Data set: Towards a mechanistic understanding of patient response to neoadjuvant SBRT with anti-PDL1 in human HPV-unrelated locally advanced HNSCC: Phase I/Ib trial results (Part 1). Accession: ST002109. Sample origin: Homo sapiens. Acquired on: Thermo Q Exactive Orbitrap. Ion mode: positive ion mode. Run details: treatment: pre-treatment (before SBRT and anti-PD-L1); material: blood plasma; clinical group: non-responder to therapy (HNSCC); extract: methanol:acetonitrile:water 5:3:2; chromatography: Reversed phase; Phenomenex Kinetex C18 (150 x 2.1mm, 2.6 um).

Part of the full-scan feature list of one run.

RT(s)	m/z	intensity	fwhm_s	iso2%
125	181.122	8.3e3	3	-
125	593.333	5.7e4	3	-
125	329.004	4.6e4	3	-
125	327.008	4.2e4	3	-
125	526.264	3.5e4	3	-
125	311.185	2.6e4	3	-
125	396.310	1.7e4	3	-
127	225.196	4.5e4	8	-
127	177.054	3.5e4	2	-
127	295.190	3.4e4	3	-
127	387.192	2.7e4	3	-
127	305.222	2.3e4	3	-
127	300.289	1.7e4	3	-
127	223.096	1.2e4	2	-
127	127.112	9.4e3	3	-
127	249.206	9.3e3	2	-
127	488.300	7.4e3	2	-
127	183.174	6.9e3	7	-
127	829.552	6.1e3	3	-
127	103.956	5.6e3	9	-
127	799.541	5.3e3	3	-
127	237.185	4.1e3	3	-
127	460.269	1.6e5	3	-
127	432.237	1.2e5	3	-
127	282.279	2.8e4	7	-
127	422.326	8.2e3	2	-
127	769.555	7.5e3	4	-
127	766.536	5.6e3	3	-
127	304.299	7.9e4	3	-
127	372.310	4.9e4	3	-
127	286.143	4.7e4	3	-
127	172.169	1.8e4	4	-
128	134.060	2.4e4	12	-
128	453.167	2.3e4	5	-
128	332.261	4.8e3	2	-
128	119.086	4.3e4	5	-
128	397.201	6.2e3	3	-
128	213.196	6.1e3	3	-
128	263.081	5.4e3	2	-
129	437.193	5.3e4	5	-
129	110.072	4.2e4	4	-
129	281.138	3.2e4	5	-
129	299.148	1.3e4	5	-
129	258.279	1.0e4	3	-
129	341.211	8.4e3	2	-
129	179.106	7.3e3	2	-
129	302.305	6.5e3	2	-
129	81.071	5.8e3	4	-
129	212.201	1.3e5	3	-
129	585.270	9.5e3	3	-
130	398.326	3.2e4	3	-
130	86.084	5.7e3	5	-
130	256.299	2.3e5	3	-
130	448.342	1.3e4	3	-
130	194.117	7.6e3	2	-
131	302.232	1.6e4	3	-
131	296.294	9.3e3	11	-
131	149.060	8.7e3	2	-
131	307.188	8.4e3	2	-
131	183.080	7.9e3	2	-
131	87.045	4.4e3	2	-
131	285.206	1.1e4	2	-
131	112.896	9.2e3	6	-
131	386.326	4.2e3	3	-
132	424.341	1.1e5	3	-
132	113.060	4.6e4	4	-
132	279.206	1.8e4	2	-
132	352.357	1.4e4	5	-
132	195.101	1.4e4	2	-
132	298.346	1.3e4	2	-
132	209.153	1.1e4	8	-
132	295.227	5.8e3	3	-
132	89.060	4.4e3	7	-
133	357.278	3.6e4	3	-
133	111.117	8.0e3	2	-
133	375.289	5.5e3	2	-
134	121.064	5.5e4	5	-
134	122.925	1.2e4	10	-
134	96.922	5.5e3	8	-
134	281.164	4.8e4	3	-
134	186.185	1.1e4	5	-
134	556.173	6.1e3	4	-
134	279.232	4.8e3	5	-
136	98.985	9.5e3	2	-
136	429.088	6.6e3	3	-
137	269.107	7.7e3	7	-
137	137.065	7.3e3	9	-
137	156.102	7.3e3	6	-
137	73.077	7.1e3	4	-
137	172.169	5.8e3	5	-
137	197.153	5.7e3	5	-
137	113.060	6.3e4	4	-
137	267.172	5.4e4	3	-
137	118.065	9.2e3	8	-
137	356.069	8.9e3	5	-
137	538.150	7.2e3	5	-
137	315.093	6.5e3	6	-
137	299.061	5.7e3	7	-
137	332.331	4.8e4	3	-
137	253.227	2.6e4	6	-
